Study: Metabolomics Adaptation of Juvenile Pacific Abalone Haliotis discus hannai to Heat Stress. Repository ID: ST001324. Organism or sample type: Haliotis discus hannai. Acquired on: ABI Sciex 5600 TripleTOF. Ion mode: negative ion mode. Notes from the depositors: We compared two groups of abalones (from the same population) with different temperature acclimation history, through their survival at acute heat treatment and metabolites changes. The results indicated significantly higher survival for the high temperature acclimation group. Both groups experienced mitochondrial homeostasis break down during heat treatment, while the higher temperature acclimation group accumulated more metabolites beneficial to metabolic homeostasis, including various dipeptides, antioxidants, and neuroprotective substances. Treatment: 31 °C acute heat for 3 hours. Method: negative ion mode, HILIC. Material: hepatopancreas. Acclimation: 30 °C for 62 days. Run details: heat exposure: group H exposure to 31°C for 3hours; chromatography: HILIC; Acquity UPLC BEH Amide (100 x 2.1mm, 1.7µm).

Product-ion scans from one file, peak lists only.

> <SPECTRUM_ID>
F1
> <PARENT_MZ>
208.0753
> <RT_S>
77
# Peak m/z,I
42.000,0.01
59.015,0.01
79.958,1.00
80.966,0.16
94.982,0.03
100.076,0.03
106.980,0.19
122.976,0.04
124.008,0.08
142.086,0.06
144.103,0.04

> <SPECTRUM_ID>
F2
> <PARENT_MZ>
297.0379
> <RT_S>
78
# Peak m/z,I
41.996,0.08
79.955,0.16
80.964,0.24
82.957,0.08
87.045,0.08
94.982,0.16
96.964,0.08
99.009,0.86
122.974,0.33
124.008,0.24
125.999,0.24
133.107,0.08
143.053,0.16
144.032,0.08
147.008,0.08
148.016,0.08
149.020,0.16
149.991,0.08
151.018,0.08
151.999,0.24
173.079,0.16
183.012,0.67
184.019,0.16
195.144,0.16
205.029,1.00
208.068,0.16
233.057,0.24
236.109,0.16

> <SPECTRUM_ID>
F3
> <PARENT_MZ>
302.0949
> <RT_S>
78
# Peak m/z,I
42.000,0.02
73.039,0.02
78.920,0.11
79.957,0.09
80.962,0.16
83.054,0.02
87.056,0.04
98.024,0.04
106.981,0.04
113.001,0.02
115.050,0.04
119.976,0.04
122.971,0.02
124.008,0.09
133.997,0.04
141.069,0.04
147.011,0.04
150.056,0.02
153.984,0.06
154.103,0.02
162.042,0.02
164.036,0.04
177.067,1.00
183.012,0.04
205.029,0.06
244.063,0.28
285.052,0.09
297.150,0.06

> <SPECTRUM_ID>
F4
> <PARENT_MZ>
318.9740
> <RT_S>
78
# Peak m/z,I
42.001,0.05
59.016,0.05
61.989,0.27
79.957,0.11
80.968,0.16
85.026,0.05
96.965,0.05
99.007,0.11
106.984,0.05
121.993,0.11
122.974,0.11
124.008,0.31
126.032,0.05
127.003,0.05
134.001,0.05
137.080,0.05
137.974,0.05
160.068,0.11
163.038,0.11
171.108,0.11
177.064,0.16
199.128,0.11
201.106,0.16
208.965,0.11
234.019,0.16
239.003,1.00
255.991,0.11
302.110,0.11

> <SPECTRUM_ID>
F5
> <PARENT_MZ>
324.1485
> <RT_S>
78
# Peak m/z,I
42.001,0.25
61.992,0.25
78.916,0.25
79.957,0.50
80.969,0.25
96.963,0.50
98.023,0.50
99.006,0.25
106.980,0.25
112.989,0.25
119.016,0.25
119.976,0.25
122.976,1.00
124.008,0.50
137.097,0.25
144.044,0.25
147.018,0.25
153.982,0.25
166.020,0.50
169.088,0.25
182.143,0.25
187.053,0.25
194.015,0.25
194.864,0.25
216.062,0.25
220.140,0.25
226.118,0.50
239.003,0.50

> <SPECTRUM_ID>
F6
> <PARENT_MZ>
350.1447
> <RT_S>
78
# Peak m/z,I
59.011,0.15
64.970,0.30
79.956,1.00
80.961,0.30
96.950,0.15
99.006,0.30
106.974,0.15
110.038,0.15
111.051,0.15
119.973,0.15
122.978,0.59
124.011,0.30
126.903,0.59
135.082,0.15
136.005,0.44
146.024,0.15
153.124,0.30
155.076,0.15
162.022,0.15
165.009,0.15
166.018,0.30
167.073,0.15
168.007,0.15
176.042,0.15
190.027,0.15
192.103,0.15
204.032,0.30
290.105,0.30

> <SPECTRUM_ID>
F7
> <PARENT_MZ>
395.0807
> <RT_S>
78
# Peak m/z,I
46.997,0.05
59.016,0.09
61.987,0.05
79.958,0.24
80.964,0.09
94.982,0.09
96.963,0.05
99.013,0.05
106.974,0.05
110.976,0.05
119.979,0.05
122.974,1.00
124.004,0.14
146.996,0.05
153.975,0.05
166.034,0.05
188.048,0.05
205.007,0.14
218.006,0.05
243.024,0.05
243.980,0.09
276.066,0.05
281.132,0.05
287.054,0.05
306.093,0.05
315.063,0.05
330.973,0.09
350.120,0.09

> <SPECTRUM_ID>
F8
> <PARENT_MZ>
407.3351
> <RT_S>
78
# Peak m/z,I
59.013,0.04
72.973,0.04
95.054,0.12
99.012,0.04
110.982,0.08
112.997,0.04
122.978,0.08
124.013,0.04
125.018,0.04
139.040,1.00
140.981,0.04
147.001,0.04
151.022,0.04
179.023,0.04
195.036,0.04
209.085,0.04
227.167,0.04
237.220,0.04
239.242,0.04
243.021,0.12
245.024,0.08
276.054,0.04
289.179,0.04
309.174,0.04
311.154,0.04
315.053,0.04
380.179,0.12
395.061,0.12

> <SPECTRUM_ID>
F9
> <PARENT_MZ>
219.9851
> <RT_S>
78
# Peak m/z,I
41.998,0.20
46.997,0.41
48.994,0.09
57.975,0.09
59.021,0.10
61.990,0.31
68.049,0.09
74.039,0.09
75.010,0.09
78.034,0.09
79.956,0.76
80.968,0.41
81.956,0.10
82.962,0.20
85.007,0.10
89.018,0.09
94.982,0.10
98.064,0.10
99.007,1.00
100.932,0.20
106.984,0.20
111.989,0.20
124.002,0.10
148.059,0.20
149.004,0.10
150.025,0.10
192.039,0.20
205.125,0.31

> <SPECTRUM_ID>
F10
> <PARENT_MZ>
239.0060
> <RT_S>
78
# Peak m/z,I
42.002,0.05
46.999,0.05
59.015,0.09
59.968,0.05
61.992,0.09
74.990,0.19
79.960,0.19
80.962,0.14
81.954,0.05
82.966,0.05
91.022,0.14
94.980,0.05
96.009,0.05
96.961,0.09
97.068,0.05
99.010,0.05
121.026,0.09
122.974,0.14
124.010,0.19
126.002,0.26
126.908,0.09
149.015,0.09
150.020,0.09
153.982,0.09
176.003,0.09
178.002,0.09
207.046,0.09
223.026,1.00

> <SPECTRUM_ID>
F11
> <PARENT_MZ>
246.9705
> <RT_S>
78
# Peak m/z,I
43.020,0.02
46.993,0.02
59.022,0.02
61.991,0.02
63.960,0.02
64.969,0.04
73.029,0.02
75.010,0.04
79.958,0.28
80.968,0.04
83.017,0.02
85.026,0.02
87.049,0.04
94.032,0.02
94.979,0.22
96.947,0.02
99.009,0.04
113.000,0.02
115.036,0.02
122.974,1.00
124.010,0.04
126.000,0.02
137.092,0.02
139.016,0.02
148.975,0.02
163.008,0.04
175.007,0.02
223.026,0.04

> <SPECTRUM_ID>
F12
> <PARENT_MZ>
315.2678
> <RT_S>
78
# Peak m/z,I
41.997,0.17
59.022,0.17
61.986,0.17
74.993,0.17
79.957,1.00
80.966,0.34
81.954,0.17
83.053,0.17
93.016,0.17
96.960,0.17
99.006,0.51
113.006,0.34
122.978,0.34
124.007,0.34
125.035,0.34
136.011,0.17
138.025,0.17
143.110,0.34
144.958,0.17
199.138,0.34
223.026,0.96
227.104,0.34
255.235,0.51
256.078,0.34
295.232,0.34
297.046,0.34
297.252,0.34
313.239,0.51

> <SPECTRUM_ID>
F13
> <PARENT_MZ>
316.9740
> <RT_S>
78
# Peak m/z,I
41.998,0.21
46.996,0.10
57.029,0.03
58.033,0.03
59.017,0.10
78.916,0.07
79.955,0.07
80.967,0.16
91.057,0.13
94.982,0.07
99.009,0.31
109.065,0.07
115.040,0.10
116.982,0.07
119.970,0.07
122.978,0.10
124.008,0.07
125.037,0.10
126.901,0.03
128.992,0.03
147.014,0.13
149.092,0.03
163.033,0.07
165.092,0.07
232.026,0.07
237.000,1.00
245.177,0.07
299.174,0.07

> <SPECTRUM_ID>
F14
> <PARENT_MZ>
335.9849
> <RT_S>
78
# Peak m/z,I
41.999,0.22
61.989,0.33
79.957,0.22
80.967,0.22
91.055,0.11
96.014,0.11
96.964,0.11
99.009,0.22
106.980,0.11
112.998,0.22
115.016,0.11
124.007,0.22
126.004,0.11
126.901,0.11
149.982,0.11
163.026,0.11
172.043,0.22
195.977,0.11
202.161,0.11
203.013,0.11
208.054,0.33
211.047,0.11
216.022,0.11
218.064,0.11
237.006,0.22
256.078,0.22
262.072,0.33
264.972,1.00

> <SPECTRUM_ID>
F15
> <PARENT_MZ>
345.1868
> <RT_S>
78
# Peak m/z,I
57.034,0.25
59.017,0.25
61.989,0.25
79.958,0.50
80.964,0.75
83.053,0.25
99.007,0.25
106.981,0.50
109.062,0.25
113.100,0.25
119.020,0.25
122.971,1.00
124.008,1.00
133.055,0.25
134.031,0.50
135.056,0.25
136.054,0.25
137.031,0.25
139.118,0.25
140.978,0.25
145.031,0.25
149.061,0.50
159.024,0.25
161.044,0.25
163.042,0.25
217.122,0.50
257.026,0.50
318.133,0.50

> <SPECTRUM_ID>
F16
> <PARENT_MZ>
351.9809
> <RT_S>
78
# Peak m/z,I
41.999,0.58
55.023,0.14
59.010,0.14
61.985,0.43
68.062,0.14
78.920,0.14
79.953,0.29
80.914,0.14
81.952,0.14
94.925,0.14
96.963,0.14
99.007,0.14
100.011,0.29
106.980,0.14
122.976,0.58
123.977,0.43
125.035,0.29
125.974,0.14
134.039,0.14
137.028,0.14
139.077,0.14
140.986,0.14
150.032,0.14
154.003,0.14
204.034,0.29
206.010,0.29
208.066,1.00
280.972,0.72

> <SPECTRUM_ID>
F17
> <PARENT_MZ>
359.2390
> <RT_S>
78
# Peak m/z,I
42.001,0.33
59.018,0.67
61.991,0.67
79.957,0.67
80.962,0.67
94.983,0.33
96.957,0.33
97.065,0.67
102.017,0.33
106.977,0.33
122.974,1.00
124.010,1.00
129.054,0.33
134.986,0.33
157.068,0.33
159.075,0.33
161.131,0.67
165.013,0.33
167.148,0.33
169.097,0.33
170.045,0.33
175.109,0.33
195.105,0.33
217.158,0.67
235.007,0.67
297.216,0.67
332.112,0.67
341.211,0.67

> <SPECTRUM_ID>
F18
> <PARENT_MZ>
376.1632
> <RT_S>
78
# Peak m/z,I
46.996,0.50
59.014,0.25
61.988,0.50
79.960,0.50
80.961,0.50
81.950,0.25
91.055,0.25
99.007,0.25
100.011,0.25
119.974,1.00
122.979,0.75
124.013,0.25
124.976,0.25
126.002,0.25
136.977,0.25
147.018,0.25
152.042,0.25
153.066,0.25
161.020,0.25
162.038,0.25
163.044,0.25
174.019,0.25
202.047,0.25
203.009,0.25
212.140,0.25
216.022,0.25
222.043,0.25
229.952,0.25

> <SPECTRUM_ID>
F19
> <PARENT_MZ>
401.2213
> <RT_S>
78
# Peak m/z,I
59.015,0.40
61.993,0.40
79.956,0.20
80.964,0.20
96.961,0.20
99.006,0.20
109.070,0.20
112.995,0.20
122.974,1.00
124.014,0.40
125.062,0.20
126.000,0.20
130.049,0.20
155.081,0.40
158.060,0.20
167.012,0.20
168.085,0.20
169.066,0.20
172.100,0.20
173.018,0.40
177.017,0.20
179.081,0.20
186.088,0.40
195.011,0.20
200.105,0.40
208.066,0.20
277.070,0.40
339.161,0.40

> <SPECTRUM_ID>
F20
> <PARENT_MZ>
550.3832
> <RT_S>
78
# Peak m/z,I
61.988,0.31
78.918,0.13
79.956,0.13
99.007,0.16
100.013,0.16
122.973,0.62
124.011,0.16
147.006,0.16
186.092,0.16
192.004,0.16
208.060,0.31
243.008,0.31
255.999,0.31
257.008,0.16
318.943,0.16
377.198,0.13
401.109,0.16
473.229,0.46
475.188,0.16
477.236,0.31
480.219,0.16
487.247,0.16
488.250,1.00
491.241,0.16
505.882,0.16
506.239,0.16
532.249,0.31
548.649,0.16

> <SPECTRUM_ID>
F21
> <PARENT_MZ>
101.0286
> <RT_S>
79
# Peak m/z,I
41.001,0.29
42.001,1.00
44.999,0.33
55.022,0.33
57.994,0.67
84.949,0.67

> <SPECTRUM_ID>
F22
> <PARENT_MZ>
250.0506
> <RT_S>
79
# Peak m/z,I
42.000,0.03
59.015,0.03
61.986,0.07
64.971,0.03
79.956,0.76
80.966,1.00
81.954,0.03
82.969,0.03
94.980,0.03
96.958,0.03
106.983,0.07
110.018,0.03
119.976,0.03
121.991,0.03
122.982,0.07
124.013,0.07
129.017,0.03
136.010,0.03
140.033,0.03
142.046,0.03
150.020,0.07
152.004,0.07
153.004,0.03
158.060,0.03
162.021,0.26
163.029,0.03
178.077,0.03
206.048,0.10

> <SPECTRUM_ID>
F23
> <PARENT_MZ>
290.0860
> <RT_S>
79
# Peak m/z,I
42.000,0.05
57.973,0.05
59.016,0.05
61.988,1.00
73.031,0.05
79.957,0.34
80.967,0.14
82.035,0.05
94.025,0.05
96.957,0.09
99.006,0.09
106.978,0.05
110.023,0.05
119.974,0.09
121.984,0.05
122.970,0.05
124.010,0.51
126.015,0.05
135.012,0.05
138.050,0.05
149.987,0.05
150.991,0.05
162.067,0.09
164.075,0.05
182.084,0.09
208.064,0.18
220.054,0.14
232.069,0.14
